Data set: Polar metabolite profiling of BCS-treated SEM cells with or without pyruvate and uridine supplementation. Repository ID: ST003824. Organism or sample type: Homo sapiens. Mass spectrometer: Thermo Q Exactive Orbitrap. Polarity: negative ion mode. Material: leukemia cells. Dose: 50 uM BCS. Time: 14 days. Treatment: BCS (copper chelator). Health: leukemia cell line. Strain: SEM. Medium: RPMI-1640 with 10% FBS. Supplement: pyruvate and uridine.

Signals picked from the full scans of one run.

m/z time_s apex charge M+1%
536.095 143 2.0e5 1 37
168.012 143 1.4e5 - -
577.123 143 1.4e5 1 32
429.022 143 1.3e5 1 24
609.027 143 1.1e5 - -
541.050 143 1.1e5 1 26
243.160 143 1.1e5 - -
623.097 143 9.4e4 - -
348.978 143 8.5e4 - -
419.003 143 7.9e4 - -
217.108 143 6.4e4 - -
341.045 143 6.0e4 - -
105.019 143 5.9e4 - -
131.071 145 1.5e5 - -
135.971 145 1.1e5 - -
200.129 145 8.2e4 - -
172.142 145 6.2e4 - -
370.973 145 5.8e4 - -
75.009 146 1.1e6 - -
185.112 146 1.3e5 - -
178.984 148 3.0e5 - -
885.554 148 1.2e5 - -
117.056 148 6.9e4 - -
793.549 148 6.8e4 - -
93.034 149 3.1e5 - -
149.042 149 1.1e5 - -
135.045 149 9.2e4 - -
182.964 149 8.5e4 - -
411.037 149 6.2e4 - -
213.077 149 5.6e4 - -
248.973 151 7.0e5 - -
172.991 151 1.5e5 - -
146.025 151 1.3e5 - -
109.041 151 5.6e4 - -
151.040 152 3.9e5 - -
148.946 152 1.0e5 - -
136.016 152 9.2e4 - -
179.006 152 8.9e4 - -
125.061 152 6.8e4 - -
147.056 152 6.4e4 - -
113.024 152 5.7e4 - -
213.150 152 5.6e4 - -
137.024 154 1.4e5 - -
153.092 155 9.2e4 - -
182.988 155 8.6e4 - -
198.954 155 6.4e4 - -
154.087 155 6.0e4 - -
75.009 157 1.1e6 - -
149.000 157 3.1e5 - -
381.981 157 2.1e5 1 22
223.980 157 1.1e5 - -
187.061 157 1.1e5 - -
128.997 157 1.0e5 - -
171.012 157 8.7e4 - -
223.134 157 8.6e4 - -
129.031 157 8.0e4 - -
285.270 157 6.9e4 - -
179.976 157 6.9e4 - -
114.019 157 6.2e4 - -
141.056 157 6.0e4 - -
170.991 157 5.3e4 - -
136.994 158 1.0e6 - -
178.984 158 4.5e5 - -
180.999 158 8.9e4 - -
150.998 158 8.6e4 - -
210.023 158 8.3e4 - -
398.970 158 7.5e4 - -
133.017 158 6.8e4 - -
389.986 160 9.4e4 - -
74.991 161 2.4e5 - -
92.022 161 1.7e5 - -
178.926 161 1.6e5 - -
199.134 161 8.3e4 - -
194.007 161 5.7e4 - -
380.056 161 5.7e4 - -
147.986 161 5.6e4 - -
148.988 163 2.4e5 - -
163.062 163 1.5e5 - -
118.041 163 1.2e5 - -
147.030 163 9.3e4 - -
133.087 163 9.1e4 - -
151.998 163 8.2e4 - -
123.008 163 7.1e4 - -
139.007 163 6.0e4 - -
178.929 164 2.2e5 - -
221.945 164 1.2e5 - -
173.082 164 1.1e5 - -
313.217 164 8.6e4 - -
113.061 164 8.2e4 - -
167.038 164 8.0e4 - -
136.994 166 1.0e6 1 10
126.011 166 9.7e5 - -
178.984 166 4.4e5 - -
137.940 166 1.6e5 - -
413.942 166 1.2e5 - -
222.973 166 1.1e5 - -
464.991 166 9.3e4 - -
284.956 166 7.5e4 - -
123.045 166 7.0e4 - -
222.965 166 6.3e4 - -
484.926 167 1.3e5 1 27
122.995 167 4.7e5 - -
179.992 167 4.2e5 - -
83.014 167 1.9e5 - -
192.067 167 1.9e5 - -
145.051 167 1.1e5 - -
159.066 167 8.8e4 - -
170.991 167 8.0e4 - -
372.067 167 6.6e4 - -
172.142 167 5.7e4 - -
132.986 167 5.7e4 - -
468.953 169 1.2e6 1 19
261.937 169 1.2e6 1 7
75.009 169 9.9e5 - -
115.040 169 5.6e5 - -
149.994 169 3.1e5 - -
143.071 169 2.9e5 - -
149.000 169 2.7e5 - -
135.002 169 1.7e5 - -
148.945 169 1.5e5 - -
157.051 169 1.3e5 - -
248.080 169 1.1e5 - -
394.965 169 1.1e5 - -
306.966 169 1.0e5 - -
129.030 169 8.3e4 - -
193.017 169 8.1e4 - -
257.981 169 7.6e4 - -
126.905 169 7.3e4 - -
194.007 169 6.9e4 - -
219.969 169 6.9e4 - -
521.066 169 6.2e4 - -
325.166 169 5.8e4 - -
410.959 169 5.5e4 - -
170.009 170 1.4e5 - -
298.047 170 1.3e5 - -
151.001 170 1.3e5 - -
310.003 170 8.2e4 - -
123.008 170 8.0e4 - -
173.045 170 6.4e4 - -
139.994 170 6.2e4 - -
238.128 170 5.3e4 - -
128.009 172 3.5e5 - -
179.055 172 2.6e5 - -
279.233 172 1.6e5 - -
149.042 172 1.5e5 - -
536.095 172 1.5e5 - -
282.252 172 1.1e5 - -
150.998 172 9.2e4 - -
93.001 172 9.0e4 - -
211.134 172 8.9e4 - -
96.977 172 8.6e4 - -
127.015 172 7.5e4 - -
224.028 172 6.8e4 - -
163.076 172 6.5e4 - -
179.976 172 6.4e4 - -
178.975 172 6.2e4 - -
788.549 172 6.0e4 - -
223.070 172 5.4e4 - -
178.984 173 6.1e5 - -
101.061 173 5.5e5 - -
549.950 173 2.0e5 1 22
144.030 173 1.7e5 - -
84.009 173 1.3e5 - -
173.118 173 8.3e4 - -
241.119 173 8.3e4 - -
121.998 173 5.4e4 - -
470.949 174 9.7e4 - -
519.068 175 6.5e5 1 32
260.028 175 4.9e5 2 27
179.000 175 4.9e5 - -
133.994 175 2.9e5 - -
364.061 175 1.7e5 - -
261.149 175 1.7e5 - -
223.980 175 1.5e5 - -
714.927 175 1.5e5 - -
541.050 175 1.3e5 - -
429.022 175 1.2e5 1 26
434.070 175 1.0e5 - -
440.954 175 1.0e5 - -
870.592 175 9.4e4 - -
115.004 175 7.5e4 - -
154.087 175 6.5e4 - -
123.056 175 6.5e4 - -
271.228 175 6.4e4 - -
537.098 175 6.2e4 - -
262.974 176 8.1e4 - -
102.002 176 1.8e5 - -
105.019 176 1.1e5 - -
170.991 176 9.7e4 - -
114.019 176 9.3e4 - -
182.988 176 8.0e4 - -
366.351 176 8.0e4 1 25
248.581 176 7.4e4 - -
221.155 176 6.0e4 - -
311.296 176 5.8e4 - -
367.017 176 5.5e4 3 36
303.497 177 5.9e4 - -
397.947 178 2.6e5 - -
577.123 178 1.4e5 1 46
442.932 178 1.3e5 1 31
